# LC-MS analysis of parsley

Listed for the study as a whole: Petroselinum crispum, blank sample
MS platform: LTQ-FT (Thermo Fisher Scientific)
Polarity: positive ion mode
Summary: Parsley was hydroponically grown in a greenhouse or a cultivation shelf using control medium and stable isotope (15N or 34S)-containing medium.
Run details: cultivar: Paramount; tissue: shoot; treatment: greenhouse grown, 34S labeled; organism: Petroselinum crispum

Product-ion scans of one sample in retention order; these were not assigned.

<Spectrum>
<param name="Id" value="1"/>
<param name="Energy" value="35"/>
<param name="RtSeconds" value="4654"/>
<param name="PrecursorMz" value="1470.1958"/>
<productMz>1221.4021 1300.6074 1357.0580 1387.0798 1419.7133 1423.2334 1425.3712</productMz>
<rel>237 250 285 473 333 350 1000</rel>
</Spectrum>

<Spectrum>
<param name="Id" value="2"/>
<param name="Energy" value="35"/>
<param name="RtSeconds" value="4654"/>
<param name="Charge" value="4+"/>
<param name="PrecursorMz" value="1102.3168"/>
<productMz>1028.3586 1029.0051 1032.9114 1065.1281 1066.2094 1069.6747 1178.0127 1200.3900 1327.9064 1361.7699 1370.8229 1376.5227 1377.1300 1377.9316 1414.5614 1425.7455 1442.9934 1593.4877 1735.3348 1736.1056 1808.9529 1852.7313</productMz>
<rel>234 206 556 924 369 989 312 202 354 187 391 1000 810 241 315 542 194 197 240 218 201 215</rel>
</Spectrum>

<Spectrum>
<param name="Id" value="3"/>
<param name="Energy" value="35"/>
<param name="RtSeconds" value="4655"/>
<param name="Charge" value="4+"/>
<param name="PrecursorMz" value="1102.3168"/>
<productMz>397.2339 617.8069 807.7509 848.5481 984.6191 1031.4044 1080.8081</productMz>
<rel>533 899 822 654 1000 376 657</rel>
</Spectrum>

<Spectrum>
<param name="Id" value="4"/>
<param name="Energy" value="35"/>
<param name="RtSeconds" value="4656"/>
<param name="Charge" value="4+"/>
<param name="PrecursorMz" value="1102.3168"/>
<productMz>1028.4984 1065.4106 1066.2390 1069.7842 1070.7095 1177.9576 1178.7419 1201.0814 1262.9233 1268.3287 1328.2125 1358.0525 1371.6669 1377.2560 1415.3851 1426.3126 1536.9979 1581.5402 1629.9988 1735.3973 1736.4698 1809.1566</productMz>
<rel>147 803 112 547 131 320 244 135 137 129 256 136 114 1000 168 241 179 121 119 148 133 250</rel>
</Spectrum>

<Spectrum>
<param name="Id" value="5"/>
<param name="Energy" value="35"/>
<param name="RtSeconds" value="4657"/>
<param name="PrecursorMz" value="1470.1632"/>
<productMz>1261.3655 1304.6189 1333.0701 1350.2550 1403.7328 1406.5256 1414.0985 1425.7448 1452.1818</productMz>
<rel>256 297 573 117 184 194 462 552 1000</rel>
</Spectrum>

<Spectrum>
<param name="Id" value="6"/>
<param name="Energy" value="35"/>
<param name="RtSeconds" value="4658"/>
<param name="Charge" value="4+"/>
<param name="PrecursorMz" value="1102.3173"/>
<productMz>1029.0258 1032.7156 1065.2720 1069.7627 1178.3812 1200.5243 1219.5535 1229.5630 1312.3938 1328.1139 1357.8547 1371.2330 1376.6866 1377.6813 1414.1805 1425.8563 1426.7355 1594.1561 1679.0319 1735.0277 1735.7601 1809.8070</productMz>
<rel>179 123 551 1000 313 131 216 154 209 246 225 252 658 219 264 635 147 139 233 129 169 139</rel>
</Spectrum>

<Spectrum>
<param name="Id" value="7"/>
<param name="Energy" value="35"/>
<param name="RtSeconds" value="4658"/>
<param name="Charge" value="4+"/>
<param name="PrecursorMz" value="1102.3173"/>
<productMz>452.9146 649.4581 820.7606 919.3634 1053.3138 1058.6187 1084.3792</productMz>
<rel>359 521 1000 392 680 424 261</rel>
</Spectrum>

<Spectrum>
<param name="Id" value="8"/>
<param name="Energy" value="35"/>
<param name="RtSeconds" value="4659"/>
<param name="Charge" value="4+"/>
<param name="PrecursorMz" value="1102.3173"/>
<productMz>1028.6132 1065.1982 1066.0784 1069.6353 1070.3823 1151.4845 1157.6561 1178.3638 1200.6445 1206.1582 1269.0237 1306.5835 1312.6677 1328.1272 1357.6603 1358.7050 1377.1122 1414.3346 1426.0612 1594.1957 1735.4979 1736.2356</productMz>
<rel>204 771 236 570 306 193 146 405 200 152 170 176 291 188 271 157 1000 312 439 159 194 259</rel>
</Spectrum>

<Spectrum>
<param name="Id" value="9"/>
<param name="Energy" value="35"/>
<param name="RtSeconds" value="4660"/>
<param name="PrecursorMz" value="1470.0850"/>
<productMz>1127.2271 1364.7606 1430.7080 1441.0675 1451.1208</productMz>
<rel>654 460 1000 674 367</rel>
</Spectrum>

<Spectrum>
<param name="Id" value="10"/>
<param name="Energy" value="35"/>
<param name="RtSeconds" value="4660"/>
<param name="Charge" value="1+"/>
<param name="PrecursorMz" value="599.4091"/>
<productMz>195.0760 203.1601 207.1496 209.1610 211.1868 221.1921 247.2672 261.1932 287.2846 299.3110 347.2653 365.2006 373.3162 391.3696 419.4056 427.2390 441.4052 507.2880 525.4050 543.3184 563.4969 581.3716</productMz>
<rel>53 122 77 64 91 1000 96 63 74 107 52 124 62 470 280 209 79 439 79 90 145 708</rel>
</Spectrum>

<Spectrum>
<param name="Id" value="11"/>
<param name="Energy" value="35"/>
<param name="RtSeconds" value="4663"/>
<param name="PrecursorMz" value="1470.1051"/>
<productMz>1105.2610 1413.9274 1425.3784 1426.2947 1430.1108 1451.4758</productMz>
<rel>504 682 548 412 1000 321</rel>
</Spectrum>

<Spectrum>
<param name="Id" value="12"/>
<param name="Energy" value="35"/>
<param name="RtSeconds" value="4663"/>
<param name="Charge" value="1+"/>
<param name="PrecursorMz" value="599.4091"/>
<productMz>203.0771 207.2248 209.1204 211.2051 221.1933 247.2744 281.2097 299.1859 347.1854 365.3184 373.3414 387.4261 391.2505 419.2553 427.2856 441.4297 453.3589 507.4521 525.4084 543.4481 563.3812 581.4284</productMz>
<rel>99 54 45 72 1000 70 45 142 60 83 82 41 396 191 185 60 44 324 66 76 91 588</rel>
</Spectrum>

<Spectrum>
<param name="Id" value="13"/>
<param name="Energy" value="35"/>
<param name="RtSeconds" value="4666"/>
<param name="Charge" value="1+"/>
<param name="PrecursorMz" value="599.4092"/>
<productMz>203.1587 207.0527 209.2314 211.1680 221.0929 235.0479 247.2187 287.2678 299.2138 327.2656 365.3665 373.3456 391.3750 419.2466 427.3475 441.4534 453.4985 507.2910 525.3836 543.4810 563.4063 581.4031</productMz>
<rel>161 74 46 56 1000 53 112 75 144 51 86 72 413 161 247 66 50 505 67 66 81 541</rel>
</Spectrum>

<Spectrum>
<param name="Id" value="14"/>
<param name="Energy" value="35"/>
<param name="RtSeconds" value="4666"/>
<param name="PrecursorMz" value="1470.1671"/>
<productMz>1290.1925 1373.8961 1395.5532 1425.3298 1430.4274</productMz>
<rel>126 333 149 1000 140</rel>
</Spectrum>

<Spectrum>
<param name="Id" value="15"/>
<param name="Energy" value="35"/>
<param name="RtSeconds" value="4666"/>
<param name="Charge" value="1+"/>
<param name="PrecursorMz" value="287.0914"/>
<productMz>200.9700 202.9496</productMz>
<rel>36 1000</rel>
</Spectrum>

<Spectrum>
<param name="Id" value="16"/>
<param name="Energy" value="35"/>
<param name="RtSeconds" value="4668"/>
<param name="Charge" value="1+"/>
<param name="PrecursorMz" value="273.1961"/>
<productMz>144.0260 160.9217 256.1183</productMz>
<rel>1000 629 325</rel>
</Spectrum>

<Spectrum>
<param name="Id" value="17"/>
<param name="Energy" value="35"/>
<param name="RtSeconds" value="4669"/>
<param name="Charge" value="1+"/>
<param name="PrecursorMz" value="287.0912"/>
<productMz>200.9800 202.1320 203.0050</productMz>
<rel>37 76 1000</rel>
</Spectrum>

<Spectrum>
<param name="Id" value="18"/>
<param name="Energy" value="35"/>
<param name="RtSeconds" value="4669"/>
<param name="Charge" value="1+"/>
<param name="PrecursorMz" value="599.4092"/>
<productMz>181.1812 203.2039 204.2057 209.0886 221.1103 222.1390 247.2739 299.3029 300.2972 365.2795 391.2889 392.3639 420.3258 427.2743 428.4118 507.3579 508.4700 526.2991 544.2648 564.4289 581.7653 582.4014</productMz>
<rel>81 203 69 82 1000 495 85 83 119 95 195 366 234 78 341 139 493 102 78 192 89 800</rel>
</Spectrum>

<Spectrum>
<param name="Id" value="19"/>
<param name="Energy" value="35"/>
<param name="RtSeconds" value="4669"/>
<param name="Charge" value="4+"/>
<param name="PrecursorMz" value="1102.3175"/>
<productMz>806.0820 923.3578 1065.5798 1069.9470 1087.2616 1151.6008 1229.7400 1230.4659 1235.9108 1328.4486 1329.8789 1377.0300 1405.9404 1414.1461 1414.9296 1426.0562 1426.9171 1629.7886 1665.8406 1679.6669 1680.3956 1736.2523</productMz>
<rel>126 123 1000 478 263 207 331 132 172 229 147 862 185 131 222 279 128 131 128 148 161 153</rel>
</Spectrum>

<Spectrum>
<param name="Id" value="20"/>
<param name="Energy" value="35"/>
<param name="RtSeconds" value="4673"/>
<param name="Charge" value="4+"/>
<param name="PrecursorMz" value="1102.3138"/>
<productMz>1028.3051 1032.7007 1064.7806 1069.1934 1151.0985 1229.3502 1338.1917 1340.3622 1357.1627 1370.2119 1376.5283 1378.2147 1379.1118 1419.4968 1425.4912 1487.2021 1572.2015 1580.5450 1628.7234 1678.0564 1808.2938 1900.4730</productMz>
<rel>278 268 626 1000 224 325 347 398 256 295 436 373 322 264 645 361 293 262 538 365 446 251</rel>
</Spectrum>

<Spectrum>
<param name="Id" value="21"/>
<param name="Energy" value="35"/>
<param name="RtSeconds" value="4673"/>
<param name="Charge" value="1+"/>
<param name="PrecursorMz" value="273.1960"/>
<productMz>144.0479 160.9822 256.1400</productMz>
<rel>1000 662 304</rel>
</Spectrum>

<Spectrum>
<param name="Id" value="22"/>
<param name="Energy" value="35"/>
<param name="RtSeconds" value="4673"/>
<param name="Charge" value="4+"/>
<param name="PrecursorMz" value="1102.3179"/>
<productMz>1025.3625 1028.1917 1032.9432 1064.8193 1069.3315 1177.6040 1219.1790 1251.3549 1267.8748 1300.9321 1312.4327 1357.5448 1370.3682 1376.5537 1377.6643 1413.7721 1425.6172 1537.1792 1628.4960 1678.7457 1734.8512 1808.5079</productMz>
<rel>111 108 333 651 671 425 203 122 260 149 147 216 164 1000 92 151 266 156 120 133 231 152</rel>
</Spectrum>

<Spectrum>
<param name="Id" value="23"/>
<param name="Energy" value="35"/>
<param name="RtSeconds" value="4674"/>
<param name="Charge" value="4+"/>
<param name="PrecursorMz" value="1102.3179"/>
<productMz>449.4599 659.3334 698.2205 940.4242 1044.5088 1045.1664 1059.8896 1061.7491 1368.1675</productMz>
<rel>375 218 218 788 200 272 466 1000 254</rel>
</Spectrum>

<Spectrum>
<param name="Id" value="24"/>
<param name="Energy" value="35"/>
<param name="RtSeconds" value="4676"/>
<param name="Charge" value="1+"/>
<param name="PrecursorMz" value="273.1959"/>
<productMz>144.0513 160.9191 256.1914</productMz>
<rel>1000 661 300</rel>
</Spectrum>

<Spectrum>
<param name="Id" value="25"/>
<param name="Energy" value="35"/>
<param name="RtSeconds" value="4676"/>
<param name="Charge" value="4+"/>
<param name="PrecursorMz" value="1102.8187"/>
<productMz>923.3553 937.2953 940.2546 1008.5555 1032.9185 1069.4851 1071.0989 1079.6545 1151.4944 1157.2008 1200.1095 1219.3131 1262.3594 1278.0857 1312.1864 1313.4226 1361.2880 1376.3671 1425.2200 1799.8705 1982.1443 1991.0468</productMz>
<rel>425 523 288 232 794 1000 326 211 428 238 364 273 256 330 280 200 232 985 390 210 196 230</rel>
</Spectrum>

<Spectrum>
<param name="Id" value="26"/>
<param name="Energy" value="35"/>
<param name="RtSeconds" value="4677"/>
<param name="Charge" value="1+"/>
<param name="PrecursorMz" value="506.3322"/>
<productMz>145.0937 183.8890 208.1459 211.0478 234.8691 255.3198 263.1623 282.2346 301.3616 320.2859 327.3334 408.1909 432.8583 447.4822 463.3193 470.5207 471.2418 474.1868 478.4150 488.1421 489.4165 496.8597</productMz>
<rel>147 404 179 120 171 211 280 225 113 259 140 277 189 231 173 139 231 113 514 1000 531 345</rel>
</Spectrum>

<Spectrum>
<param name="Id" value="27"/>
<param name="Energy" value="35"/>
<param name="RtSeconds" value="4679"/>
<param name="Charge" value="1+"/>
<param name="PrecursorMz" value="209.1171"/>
<productMz>168.0092 177.0380 181.0158 194.0610</productMz>
<rel>399 73 125 1000</rel>
</Spectrum>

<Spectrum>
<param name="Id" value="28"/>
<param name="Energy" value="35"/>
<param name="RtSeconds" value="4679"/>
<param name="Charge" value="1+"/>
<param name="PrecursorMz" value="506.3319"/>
<productMz>171.9480 184.0560 251.9799 282.9985 284.2300 287.9125 297.3441 301.1587 302.2113 325.2390 344.3299 364.1246 400.8116 426.1754 452.6921 459.9655 470.5038 474.5390 488.3087 490.0367 491.4489 495.2472</productMz>
<rel>390 531 305 302 349 256 753 406 953 382 360 355 448 265 266 575 299 309 1000 355 220 346</rel>
</Spectrum>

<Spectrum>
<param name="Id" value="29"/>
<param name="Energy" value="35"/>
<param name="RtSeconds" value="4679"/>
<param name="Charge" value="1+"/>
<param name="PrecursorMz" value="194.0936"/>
<productMz>101.9895 116.0009 130.0218 131.0293 132.0611 132.9830 134.0857 143.9764 146.9436 151.0714 161.0625 162.1510 162.9766 164.9969 177.1224 179.0147</productMz>
<rel>39 129 60 84 44 463 159 148 339 46 293 380 930 693 78 1000</rel>
</Spectrum>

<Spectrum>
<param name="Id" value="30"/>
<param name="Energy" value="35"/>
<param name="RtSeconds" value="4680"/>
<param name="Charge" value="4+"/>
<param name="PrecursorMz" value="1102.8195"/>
<productMz>739.4411 988.8322 1007.9333 1028.2582 1032.7399 1064.5272 1065.3533 1069.1893 1070.9611 1157.2173 1254.0662 1256.8911 1268.0566 1312.1584 1371.4735 1376.5486 1419.7242 1425.3207 1560.9176 1628.9042 1734.7648 1851.7938</productMz>
<rel>273 310 282 327 352 523 267 377 251 226 306 407 261 239 278 948 281 469 262 338 1000 383</rel>
</Spectrum>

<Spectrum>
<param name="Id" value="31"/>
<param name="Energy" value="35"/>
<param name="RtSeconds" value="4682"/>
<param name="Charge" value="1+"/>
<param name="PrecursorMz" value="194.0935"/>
<productMz>102.0365 115.9266 118.9830 129.9539 131.1003 132.1159 132.9782 133.9939 144.0663 147.0083 151.0134 161.0146 162.0114 163.0181 164.9918 177.0170 178.9978</productMz>
<rel>42 117 37 77 74 50 421 177 142 311 41 257 305 1000 679 85 976</rel>
</Spectrum>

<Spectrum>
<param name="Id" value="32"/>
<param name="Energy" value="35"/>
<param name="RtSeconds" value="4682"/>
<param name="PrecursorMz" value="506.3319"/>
<productMz>183.7865 222.0811 256.1643 301.2165 308.2583 309.3642 312.1908 334.2304 348.3607 356.2512 372.7061 390.2659 402.3877 404.3153 414.7598 420.4283 446.8017 470.9944 472.3176 474.4769 476.8166 488.5168</productMz>
<rel>329 260 237 255 688 453 493 296 892 256 485 729 216 256 1000 489 604 256 407 887 337 330</rel>
</Spectrum>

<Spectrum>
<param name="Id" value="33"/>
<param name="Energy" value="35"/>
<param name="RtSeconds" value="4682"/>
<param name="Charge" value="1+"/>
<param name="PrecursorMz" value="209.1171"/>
<productMz>121.9237 150.1298 168.0919 169.0897 178.1004 179.1296 180.0047 181.0614 182.1141 194.0553 195.0410</productMz>
<rel>42 33 464 1000 156 97 35 141 566 121 859</rel>
</Spectrum>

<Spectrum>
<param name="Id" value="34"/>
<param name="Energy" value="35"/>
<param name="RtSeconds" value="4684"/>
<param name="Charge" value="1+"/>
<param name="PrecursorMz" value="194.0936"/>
<productMz>102.0259 116.0784 129.9866 131.0408 132.0952 132.9721 133.9972 144.0926 146.9577 151.0024 160.9679 162.0052 163.0374 165.0191 177.1046 178.9773</productMz>
<rel>35 115 53 77 51 403 154 136 347 46 281 314 958 693 57 1000</rel>
</Spectrum>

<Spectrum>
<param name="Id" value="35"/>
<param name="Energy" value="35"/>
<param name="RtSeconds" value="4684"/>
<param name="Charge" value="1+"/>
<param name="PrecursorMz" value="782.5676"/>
<productMz>287.1425 317.3176 337.3242 393.1246 439.3923 448.7510 465.2652 502.5161 503.6027 504.3152 520.3381 521.3004 522.4425 576.4735 599.4084 600.9131 604.1739 608.3239 643.4161 699.7090 738.7166 741.6741</productMz>
<rel>157 130 102 154 158 149 137 435 687 666 732 503 1000 271 120 377 139 300 222 155 733 299</rel>
</Spectrum>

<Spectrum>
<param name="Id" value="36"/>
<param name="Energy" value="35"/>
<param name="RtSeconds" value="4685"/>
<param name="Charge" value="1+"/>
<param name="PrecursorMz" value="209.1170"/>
<productMz>168.1564 169.0012 177.0410 178.0776 179.0343 181.0995 182.1139 194.0945 195.1195</productMz>
<rel>291 488 33 106 37 99 182 137 1000</rel>
</Spectrum>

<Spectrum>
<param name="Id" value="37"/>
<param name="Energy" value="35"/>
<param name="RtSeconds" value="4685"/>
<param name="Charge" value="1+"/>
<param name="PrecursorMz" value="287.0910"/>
<productMz>200.9986 202.0685 203.0128</productMz>
<rel>30 58 1000</rel>
</Spectrum>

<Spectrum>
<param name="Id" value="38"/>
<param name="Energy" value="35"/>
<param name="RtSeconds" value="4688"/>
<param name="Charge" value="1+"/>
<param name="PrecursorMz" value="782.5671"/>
<productMz>329.2385 338.7112 341.2934 502.4077 520.3430 598.5078 605.1880 640.4193 669.8321 736.3491 764.1215</productMz>
<rel>54 105 36 1000 735 60 33 57 39 92 230</rel>
</Spectrum>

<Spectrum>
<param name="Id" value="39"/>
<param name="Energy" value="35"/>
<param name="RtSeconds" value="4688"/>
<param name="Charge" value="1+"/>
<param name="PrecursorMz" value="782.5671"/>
<productMz>353.0154 392.2496 434.4742 477.5129 502.3860 503.5046 520.3986 521.5909 547.5805 599.1345 600.8819 615.2421 659.1547 709.4312 711.3815 746.3552</productMz>
<rel>46 36 43 54 1000 253 586 94 57 46 33 105 38 56 44 44</rel>
</Spectrum>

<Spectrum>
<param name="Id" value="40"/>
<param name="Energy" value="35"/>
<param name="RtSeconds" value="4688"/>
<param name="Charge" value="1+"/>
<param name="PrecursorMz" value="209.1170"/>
<productMz>122.0727 150.1152 168.1403 169.0072 177.0240 178.0103 179.0864 180.2315 180.9950 182.0991 194.1674 195.0657</productMz>
<rel>42 45 467 1000 43 171 67 46 155 495 127 730</rel>
</Spectrum>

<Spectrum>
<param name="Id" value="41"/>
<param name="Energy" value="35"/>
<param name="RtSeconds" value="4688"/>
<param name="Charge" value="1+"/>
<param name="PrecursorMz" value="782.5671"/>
<productMz>381.2109 387.4277 503.1698 504.5617 510.5206 519.2119 520.7158 521.4586 522.3349 536.3486 576.2672 582.5506 601.2836 622.6613 626.7421 640.3608 670.4044 709.2700 725.6564 730.2831 748.6613 766.3290</productMz>
<rel>295 272 450 938 244 430 1000 650 960 226 279 452 313 438 384 227 226 570 523 290 331 573</rel>
</Spectrum>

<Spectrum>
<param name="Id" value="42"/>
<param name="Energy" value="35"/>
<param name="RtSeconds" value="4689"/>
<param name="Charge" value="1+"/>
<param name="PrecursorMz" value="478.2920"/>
<productMz>337.2806 460.1700</productMz>
<rel>1000 41</rel>
</Spectrum>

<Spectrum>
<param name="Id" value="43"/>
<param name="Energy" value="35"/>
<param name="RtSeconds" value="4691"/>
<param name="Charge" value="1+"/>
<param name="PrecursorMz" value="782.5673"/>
<productMz>401.2610 447.3847 502.4587 520.4207 599.4515</productMz>
<rel>36 39 1000 368 152</rel>
</Spectrum>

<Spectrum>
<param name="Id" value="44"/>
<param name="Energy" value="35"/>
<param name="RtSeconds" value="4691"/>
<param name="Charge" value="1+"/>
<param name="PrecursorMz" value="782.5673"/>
<productMz>281.1249 407.3981 445.3353 502.4752 503.4570 520.4767 521.5034 599.3041 689.9097 765.6078</productMz>
<rel>34 73 76 1000 682 656 271 69 48 45</rel>
</Spectrum>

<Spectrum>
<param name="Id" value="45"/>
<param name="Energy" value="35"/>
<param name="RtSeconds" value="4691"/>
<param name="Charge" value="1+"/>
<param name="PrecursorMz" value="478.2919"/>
<productMz>337.3011 460.2470</productMz>
<rel>1000 37</rel>
</Spectrum>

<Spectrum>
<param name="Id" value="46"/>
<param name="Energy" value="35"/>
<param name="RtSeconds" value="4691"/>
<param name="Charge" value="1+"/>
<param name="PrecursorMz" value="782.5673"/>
<productMz>271.0390 380.3735 425.4814 502.4077 504.5236 519.2771 520.2988 521.4293 522.5329 600.6777 602.2913 603.8927 615.9240 622.2565 650.6765 654.4401 699.4833 709.7883 762.7963 766.2942</productMz>
<rel>223 151 107 1000 494 238 880 906 327 214 300 130 106 150 108 143 206 71 160 291</rel>
</Spectrum>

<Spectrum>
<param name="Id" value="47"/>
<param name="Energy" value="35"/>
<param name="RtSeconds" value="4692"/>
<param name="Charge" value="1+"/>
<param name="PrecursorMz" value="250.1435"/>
<productMz>89.0006 116.9682 124.0537 135.0400 142.9308 147.1317 151.0144 175.1073 177.0448 180.9845 182.8708 191.0912 193.0066 195.1484 201.2474 203.8829 205.1301 210.1963 214.9995 218.9975 229.0567 233.0972</productMz>
<rel>123 73 75 68 56 96 56 202 76 77 45 68 132 187 59 45 286 86 80 75 83 1000</rel>
</Spectrum>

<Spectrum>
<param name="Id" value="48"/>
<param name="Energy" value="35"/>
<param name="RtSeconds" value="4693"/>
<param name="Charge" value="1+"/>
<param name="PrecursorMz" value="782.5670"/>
<productMz>219.0892 502.4913 520.4195 528.0178 573.7847 598.4258 599.3347 620.2273 669.4018 713.9609 739.9548 746.7079</productMz>
<rel>52 1000 533 114 44 33 62 58 69 40 72 40</rel>
</Spectrum>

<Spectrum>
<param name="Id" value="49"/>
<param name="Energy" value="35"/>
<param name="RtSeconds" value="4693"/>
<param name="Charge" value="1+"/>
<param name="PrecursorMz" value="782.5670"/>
<productMz>341.3949 497.3958 502.4515 503.3864 519.3992 520.4422 521.4072 599.5773 621.6345 642.6561</productMz>
<rel>42 38 1000 131 75 484 71 158 130 66</rel>
</Spectrum>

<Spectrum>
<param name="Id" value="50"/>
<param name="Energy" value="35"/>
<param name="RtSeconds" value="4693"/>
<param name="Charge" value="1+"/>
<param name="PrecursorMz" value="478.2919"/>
<productMz>337.2439 460.2265</productMz>
<rel>1000 39</rel>
</Spectrum>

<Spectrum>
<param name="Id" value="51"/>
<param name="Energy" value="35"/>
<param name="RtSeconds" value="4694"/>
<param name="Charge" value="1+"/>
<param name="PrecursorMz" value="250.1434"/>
<productMz>116.9662 123.0829 126.9620 129.8276 135.0815 151.1815 154.8872 175.0314 181.1880 187.0581 191.0813 193.0115 195.0234 200.9977 205.0551 208.2206 209.0789 215.1153 221.1718 233.0480 239.9877 244.1180</productMz>
<rel>251 151 78 79 85 81 115 237 83 136 130 124 304 128 540 130 340 275 92 1000 89 105</rel>
</Spectrum>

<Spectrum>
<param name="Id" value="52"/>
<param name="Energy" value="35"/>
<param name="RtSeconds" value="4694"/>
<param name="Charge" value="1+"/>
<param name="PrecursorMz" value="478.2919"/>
<productMz>337.2552 338.2939 461.1350</productMz>
<rel>103 1000 46</rel>
</Spectrum>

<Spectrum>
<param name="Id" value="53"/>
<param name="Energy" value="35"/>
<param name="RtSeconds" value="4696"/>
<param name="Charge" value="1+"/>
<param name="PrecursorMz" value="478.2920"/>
<productMz>337.4802 338.3012 461.3003</productMz>
<rel>184 1000 52</rel>
</Spectrum>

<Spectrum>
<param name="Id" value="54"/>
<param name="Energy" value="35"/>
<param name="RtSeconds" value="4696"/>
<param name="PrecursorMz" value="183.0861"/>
<productMz>74.9681 119.0290 123.0037 137.1210 138.1608 138.8798 147.8276 149.8057 150.9819 153.0296 155.0271 156.9611 164.9411 168.0085 176.0541</productMz>
<rel>37 35 116 58 66 902 60 30 75 139 84 193 233 1000 58</rel>
</Spectrum>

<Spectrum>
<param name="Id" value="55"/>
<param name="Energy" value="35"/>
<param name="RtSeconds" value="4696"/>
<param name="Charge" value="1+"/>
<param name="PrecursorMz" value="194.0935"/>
<productMz>102.9639 116.9233 130.9610 132.0323 132.9863 133.9818 135.0606 138.0842 144.9894 147.0752 147.9551 152.0664 161.1728 162.0237 163.0367 164.0064 165.0036 165.9923 176.0551 178.0428 179.2088 180.0257</productMz>
<rel>36 100 91 112 159 474 149 57 167 98 312 56 51 330 487 941 175 708 48 85 161 1000</rel>
</Spectrum>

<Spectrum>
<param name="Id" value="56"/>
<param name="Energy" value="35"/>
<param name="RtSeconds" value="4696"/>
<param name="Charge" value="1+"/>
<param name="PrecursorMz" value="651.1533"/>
<productMz>271.0734 433.1135 475.2090 519.1847 565.1593</productMz>
<rel>1000 58 38 608 53</rel>
</Spectrum>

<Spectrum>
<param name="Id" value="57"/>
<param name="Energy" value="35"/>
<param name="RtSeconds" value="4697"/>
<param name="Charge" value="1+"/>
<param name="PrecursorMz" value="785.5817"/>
<productMz>379.4562 405.4019 415.0804 439.1458 503.5953 504.5905 505.4747 519.4161 522.6877 523.4841 552.3766 577.7890 597.5958 600.1020 601.4952 644.7709 650.9356 665.1942 699.1837 726.5639 739.8093 767.7666</productMz>
<rel>327 229 271 275 616 1000 352 205 385 182 194 357 305 202 370 555 328 189 373 685 194 399</rel>
</Spectrum>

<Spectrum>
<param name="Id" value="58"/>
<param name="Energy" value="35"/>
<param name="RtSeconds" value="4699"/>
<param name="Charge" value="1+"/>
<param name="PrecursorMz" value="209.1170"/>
<productMz>168.0051 177.0850 181.0619 194.0042</productMz>
<rel>348 70 102 1000</rel>
</Spectrum>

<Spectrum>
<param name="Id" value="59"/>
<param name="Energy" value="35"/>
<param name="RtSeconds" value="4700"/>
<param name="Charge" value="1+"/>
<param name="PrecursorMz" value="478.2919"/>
<productMz>337.4628 338.2864 461.2164</productMz>
<rel>202 1000 57</rel>
</Spectrum>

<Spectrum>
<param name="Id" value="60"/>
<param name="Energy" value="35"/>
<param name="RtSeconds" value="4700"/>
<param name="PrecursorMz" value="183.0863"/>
<productMz>94.9569 107.0623 121.8339 137.0275 138.9818 139.9316 141.1034 148.0521 151.1701 152.9707 155.0322 156.9650 162.0598 164.8168 167.9985 171.1441 174.0729</productMz>
<rel>32 48 56 72 567 63 34 39 172 76 109 39 141 32 1000 34 42</rel>
</Spectrum>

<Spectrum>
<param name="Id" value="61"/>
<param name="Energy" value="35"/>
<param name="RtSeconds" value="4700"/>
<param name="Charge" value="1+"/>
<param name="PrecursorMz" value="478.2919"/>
<productMz>337.3301 338.3065 339.2953 462.3072</productMz>
<rel>320 214 1000 66</rel>
</Spectrum>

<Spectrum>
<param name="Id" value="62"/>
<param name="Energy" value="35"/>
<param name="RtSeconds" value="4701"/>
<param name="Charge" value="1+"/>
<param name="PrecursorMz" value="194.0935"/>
<productMz>116.1170 116.9985 130.9849 132.0271 132.9704 133.9574 135.1006 138.1027 145.1302 146.9210 147.9754 152.0633 161.0215 161.9926 163.0128 164.0443 164.9994 165.9810 176.1261 178.1186 179.0195 180.0489</productMz>
<rel>36 94 98 82 174 427 161 66 141 97 301 44 47 309 407 934 163 684 40 89 117 1000</rel>
</Spectrum>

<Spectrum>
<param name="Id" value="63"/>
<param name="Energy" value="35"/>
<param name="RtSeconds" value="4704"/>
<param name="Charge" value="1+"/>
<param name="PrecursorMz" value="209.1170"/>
<productMz>168.0098 177.0400 181.0350 194.0125</productMz>
<rel>369 79 113 1000</rel>
</Spectrum>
